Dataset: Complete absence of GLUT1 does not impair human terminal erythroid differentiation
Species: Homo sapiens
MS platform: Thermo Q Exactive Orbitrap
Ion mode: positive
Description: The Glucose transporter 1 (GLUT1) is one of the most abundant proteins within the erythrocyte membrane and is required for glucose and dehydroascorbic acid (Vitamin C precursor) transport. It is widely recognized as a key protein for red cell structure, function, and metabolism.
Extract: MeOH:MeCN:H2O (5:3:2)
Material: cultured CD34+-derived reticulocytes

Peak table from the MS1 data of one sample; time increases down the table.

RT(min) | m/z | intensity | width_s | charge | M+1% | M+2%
1.12 | 93.6025 | 1.3e4 | 8 | - | - | -
1.12 | 164.9300 | 1.2e4 | 36 | - | - | -
1.13 | 72.0691 | 3.2e4 | 16 | - | - | -
1.13 | 111.0921 | 3.2e4 | 16 | - | - | -
1.13 | 110.0717 | 1.9e4 | 16 | - | - | -
1.13 | 109.0764 | 1.5e4 | 38 | - | - | -
1.13 | 86.0846 | 9.3e3 | 10 | - | - | -
1.14 | 290.1342 | 2.5e4 | 8 | - | - | -
1.14 | 207.0052 | 1.8e4 | 41 | - | - | -
1.14 | 363.0408 | 1.3e4 | 4 | - | - | -
1.14 | 87.5064 | 1.0e4 | 3 | - | - | -
1.14 | 85.0848 | 9.3e3 | 4 | - | - | -
1.15 | 362.9847 | 1.0e5 | 50 | - | - | -
1.15 | 243.0263 | 8.7e4 | 46 | - | - | -
1.15 | 83.0382 | 2.6e4 | 52 | - | - | -
1.15 | 179.9904 | 1.5e4 | 38 | - | - | -
1.15 | 195.1015 | 1.3e4 | 21 | - | - | -
1.15 | 78.9997 | 1.2e4 | 16 | - | - | -
1.15 | 211.9405 | 1.1e4 | 14 | - | - | -
1.15 | 91.0282 | 1.1e4 | 9 | - | - | -
1.15 | 280.9605 | 1.0e4 | 11 | - | - | -
1.15 | 141.9833 | 9.5e3 | 20 | - | - | -
1.15 | 241.2160 | 9.0e3 | 7 | - | - | -
1.15 | 221.1536 | 8.2e3 | 3 | - | - | -
1.17 | 149.0234 | 1.7e5 | 76 | - | - | -
1.17 | 341.0030 | 1.3e5 | 46 | - | - | -
1.17 | 384.9668 | 1.6e4 | 37 | - | - | -
1.17 | 128.1184 | 1.1e4 | 12 | - | - | -
1.17 | 280.1622 | 1.1e4 | 9 | - | - | -
1.17 | 141.0658 | 1.1e4 | 25 | - | - | -
1.17 | 213.1595 | 8.6e3 | 15 | - | - | -
1.17 | 116.9766 | 8.5e3 | 4 | - | - | -
1.17 | 537.1658 | 8.2e3 | 4 | - | - | -
1.17 | 299.0135 | 8.1e3 | 6 | - | - | -
1.18 | 225.0157 | 6.5e4 | 47 | - | - | -
1.18 | 121.9664 | 1.6e4 | 42 | - | - | -
1.18 | 206.0668 | 1.2e4 | 8 | - | - | -
1.18 | 526.9532 | 8.9e3 | 10 | - | - | -
1.18 | 151.0755 | 8.6e3 | 5 | - | - | -
1.18 | 139.0502 | 8.3e3 | 3 | - | - | -
1.18 | 281.9458 | 1.2e4 | 31 | - | - | -
1.18 | 230.9640 | 1.1e4 | 35 | - | - | -
1.19 | 239.2367 | 1.0e4 | 7 | - | - | -
1.19 | 159.9629 | 9.1e3 | 14 | - | - | -
1.19 | 100.0874 | 8.7e3 | 9 | - | - | -
1.19 | 133.0973 | 8.5e3 | 5 | - | - | -
1.20 | 127.0754 | 2.0e4 | 6 | - | - | -
1.20 | 200.0916 | 1.4e4 | 13 | - | - | -
1.20 | 149.9665 | 1.3e4 | 42 | - | - | -
1.21 | 81.0455 | 1.1e4 | 4 | - | - | -
1.23 | 103.0758 | 2.1e4 | 53 | - | - | -
1.23 | 103.0871 | 1.4e4 | 31 | - | - | -
1.23 | 101.5092 | 9.7e3 | 3 | - | - | -
1.23 | 106.0503 | 8.9e3 | 4 | - | - | -
1.23 | 142.0976 | 8.6e3 | 6 | - | - | -
1.24 | 85.0655 | 8.2e4 | 55 | - | - | -
1.24 | 128.1071 | 2.0e4 | 13 | - | - | -
1.24 | 96.0562 | 1.2e4 | 33 | - | - | -
1.24 | 184.0969 | 1.1e4 | 12 | - | - | -
1.24 | 161.0961 | 1.1e4 | 37 | - | - | -
1.24 | 100.9325 | 8.2e3 | 4 | - | - | -
1.24 | 163.9980 | 7.6e3 | 7 | - | - | -
1.24 | 284.0526 | 1.0e4 | 21 | - | - | -
1.24 | 261.4908 | 9.8e3 | 11 | - | - | -
1.24 | 104.1074 | 9.6e3 | 11 | - | - | -
1.24 | 122.0604 | 9.4e3 | 6 | - | - | -
1.24 | 113.0349 | 7.8e3 | 7 | - | - | -
1.24 | 180.9896 | 7.4e3 | 5 | - | - | -
1.25 | 75.0561 | 5.7e4 | 36 | - | - | -
1.26 | 96.5154 | 1.8e4 | 44 | - | - | -
1.27 | 101.0602 | 3.7e4 | 29 | - | - | -
1.27 | 125.9643 | 1.5e4 | 45 | - | - | -
1.27 | 71.0864 | 1.2e4 | 37 | - | - | -
1.28 | 101.0966 | 1.6e5 | 60 | - | - | -
1.28 | 88.0845 | 4.9e4 | 56 | - | - | -
1.28 | 378.1324 | 1.7e4 | 7 | - | - | -
1.28 | 472.0003 | 9.6e3 | 7 | - | - | -
1.28 | 610.0927 | 9.4e3 | 3 | - | - | -
1.28 | 116.9765 | 9.1e3 | 2 | - | - | -
1.29 | 247.1286 | 1.8e4 | 13 | - | - | -
1.29 | 142.9667 | 1.5e4 | 42 | - | - | -
1.29 | 152.0706 | 9.9e3 | 10 | - | - | -
1.29 | 98.0141 | 8.1e3 | 4 | - | - | -
1.30 | 87.0047 | 2.1e5 | 53 | - | - | -
1.30 | 106.9924 | 4.4e4 | 52 | - | - | -
1.30 | 161.0028 | 1.6e4 | 36 | - | - | -
1.30 | 89.0026 | 1.2e4 | 25 | - | - | -
1.30 | 299.0790 | 9.7e3 | 19 | - | - | -
1.30 | 182.1176 | 8.6e3 | 8 | - | - | -
1.30 | 447.1163 | 8.3e3 | 16 | - | - | -
1.30 | 211.9404 | 8.3e3 | 4 | - | - | -
1.30 | 133.1013 | 7.8e3 | 4 | - | - | -
1.30 | 578.9243 | 7.7e3 | 7 | - | - | -
1.30 | 126.9721 | 5.3e4 | 57 | - | - | -
1.30 | 140.9820 | 2.2e4 | 42 | - | - | -
1.30 | 159.0062 | 1.3e4 | 46 | - | - | -
1.30 | 186.1123 | 1.2e4 | 9 | - | - | -
1.30 | 83.0499 | 8.4e3 | 7 | - | - | -
1.30 | 100.9325 | 8.2e3 | 3 | - | - | -
1.31 | 99.0141 | 3.4e4 | 3 | - | - | -
1.31 | 159.1379 | 2.5e4 | 52 | - | - | -
1.31 | 276.1098 | 1.5e4 | 41 | - | - | -
1.31 | 519.2404 | 1.2e4 | 5 | - | - | -
1.31 | 435.9487 | 1.1e4 | 21 | - | - | -
1.31 | 354.1291 | 9.4e3 | 3 | - | - | -
1.31 | 85.0848 | 8.7e3 | 5 | - | - | -
1.31 | 142.0862 | 7.3e3 | 4 | - | - | -
1.32 | 71.0612 | 4.7e4 | 34 | - | - | -
1.32 | 119.0818 | 1.2e4 | 27 | - | - | -
1.32 | 743.1938 | 1.1e4 | 15 | - | - | -
1.32 | 93.6025 | 7.9e3 | 4 | - | - | -
1.33 | 115.0506 | 1.2e4 | 35 | - | - | -
1.33 | 667.1757 | 1.1e4 | 31 | - | - | -
1.34 | 273.0906 | 4.9e4 | 62 | - | - | -
1.34 | 176.0134 | 1.6e4 | 42 | - | - | -
1.34 | 299.0614 | 1.3e4 | 47 | - | - | -
1.34 | 126.9555 | 1.3e4 | 30 | - | - | -
1.34 | 241.2160 | 9.9e3 | 25 | - | - | -
1.34 | 229.1797 | 9.8e3 | 2 | - | - | -
1.34 | 128.1184 | 9.6e3 | 4 | - | - | -
1.34 | 115.0870 | 9.2e3 | 17 | - | - | -
1.34 | 151.0755 | 8.1e3 | 3 | - | - | -
1.35 | 85.0767 | 1.4e5 | 54 | - | - | -
1.35 | 112.0873 | 1.3e5 | 61 | - | - | -
1.35 | 71.0300 | 7.2e4 | 50 | - | - | -
1.35 | 131.0816 | 5.2e4 | 34 | - | - | -
1.35 | 128.0194 | 4.5e4 | 53 | - | - | -
1.35 | 402.1300 | 4.3e4 | 9 | - | - | -
1.35 | 139.9632 | 3.5e4 | 52 | - | - | -
1.35 | 228.2321 | 3.4e4 | 73 | - | - | -
1.35 | 143.0395 | 3.1e4 | 50 | - | - | -
1.35 | 151.0352 | 2.6e4 | 57 | - | - | -
1.35 | 167.1430 | 2.3e4 | 59 | - | - | -
1.35 | 119.0139 | 1.5e4 | 40 | - | - | -
1.35 | 225.0427 | 1.4e4 | 42 | - | - | -
1.35 | 200.0786 | 1.1e4 | 26 | - | - | -
1.35 | 144.1382 | 1.1e4 | 40 | - | - | -
1.35 | 163.9980 | 1.0e4 | 20 | - | - | -
1.35 | 139.0502 | 9.7e3 | 6 | - | - | -
1.35 | 116.9766 | 9.5e3 | 6 | - | - | -
1.35 | 401.0606 | 7.9e3 | 5 | - | - | -
1.36 | 121.1014 | 1.4e4 | 50 | - | - | -
1.36 | 78.9978 | 1.1e4 | 34 | - | - | -
1.37 | 267.1564 | 1.5e4 | 37 | - | - | -
1.37 | 137.1325 | 1.2e4 | 42 | - | - | -
1.37 | 391.2838 | 1.4e5 | 75 | 1 | 29 | -
1.37 | 120.0238 | 6.2e4 | 51 | - | - | -
1.37 | 445.1196 | 3.5e4 | 61 | - | - | -
1.37 | 355.0696 | 2.5e4 | 62 | - | - | -
1.37 | 281.0507 | 2.4e4 | 57 | - | - | -
1.37 | 702.2126 | 1.5e4 | 40 | - | - | -
1.37 | 742.1950 | 1.1e4 | 34 | - | - | -
1.37 | 197.0596 | 1.1e4 | 35 | - | - | -
1.37 | 131.0492 | 1.1e4 | 6 | - | - | -
1.37 | 593.1570 | 1.0e4 | 31 | - | - | -
1.37 | 112.9671 | 8.9e3 | 12 | - | - | -
1.37 | 211.9404 | 8.9e3 | 4 | - | - | -
1.37 | 269.2108 | 8.6e3 | 7 | - | - | -
1.38 | 158.0028 | 2.8e5 | 54 | - | - | -
1.38 | 130.0080 | 8.8e4 | 53 | - | - | -
1.38 | 154.9668 | 4.7e4 | 56 | - | - | -
1.38 | 102.0135 | 3.2e4 | 51 | - | - | -
1.38 | 138.9860 | 2.8e4 | 40 | - | - | -
1.38 | 107.0496 | 1.9e4 | 54 | - | - | -
1.38 | 235.1692 | 1.8e4 | 57 | - | - | -
1.38 | 100.0249 | 1.7e4 | 47 | - | - | -
1.38 | 97.0766 | 1.3e4 | 38 | - | - | -
1.38 | 481.9556 | 1.2e4 | 22 | - | - | -
1.38 | 79.5203 | 1.2e4 | 33 | - | - | -
1.38 | 150.0141 | 1.2e4 | 27 | - | - | -
1.38 | 157.0861 | 1.2e4 | 19 | - | - | -
1.38 | 217.0658 | 9.0e3 | 16 | - | - | -
1.38 | 238.9275 | 8.3e3 | 6 | - | - | -
1.38 | 239.2367 | 8.1e3 | 5 | - | - | -
1.38 | 205.0899 | 7.8e3 | 4 | - | - | -
1.38 | 186.1852 | 7.6e3 | 7 | - | - | -
1.39 | 88.0238 | 5.0e4 | 40 | - | - | -
1.39 | 99.0142 | 3.8e4 | 5 | - | - | -
1.39 | 145.0351 | 1.4e4 | 39 | - | - | -
1.39 | 125.0026 | 1.3e4 | 27 | - | - | -
1.39 | 207.9852 | 1.1e4 | 31 | - | - | -
1.39 | 198.0008 | 1.1e4 | 24 | - | - | -
1.39 | 195.1009 | 1.0e4 | 5 | - | - | -
1.39 | 83.0499 | 9.1e3 | 6 | - | - | -
1.39 | 112.0066 | 7.6e3 | 7 | - | - | -
1.40 | 131.1068 | 8.9e3 | 23 | - | - | -
1.42 | 100.0398 | 1.5e5 | 17 | - | - | -
1.42 | 82.0145 | 2.9e4 | 56 | - | - | -
1.42 | 149.0597 | 2.1e4 | 16 | - | - | -
1.42 | 151.0755 | 9.1e3 | 14 | - | - | -
1.43 | 84.9604 | 6.1e4 | 52 | - | - | -
1.43 | 121.9718 | 3.2e4 | 43 | - | - | -
1.43 | 206.0667 | 1.2e4 | 26 | - | - | -
1.43 | 68.0504 | 7.4e3 | 5 | - | - | -
1.44 | 84.0564 | 5.6e4 | 16 | - | - | -
1.44 | 117.0661 | 3.1e4 | 17 | - | - | -
1.44 | 141.0852 | 2.7e4 | 15 | - | - | -
1.44 | 118.0501 | 2.4e4 | 34 | - | - | -
1.44 | 239.1486 | 7.1e3 | 3 | - | - | -
1.45 | 98.0718 | 6.3e4 | 56 | - | - | -
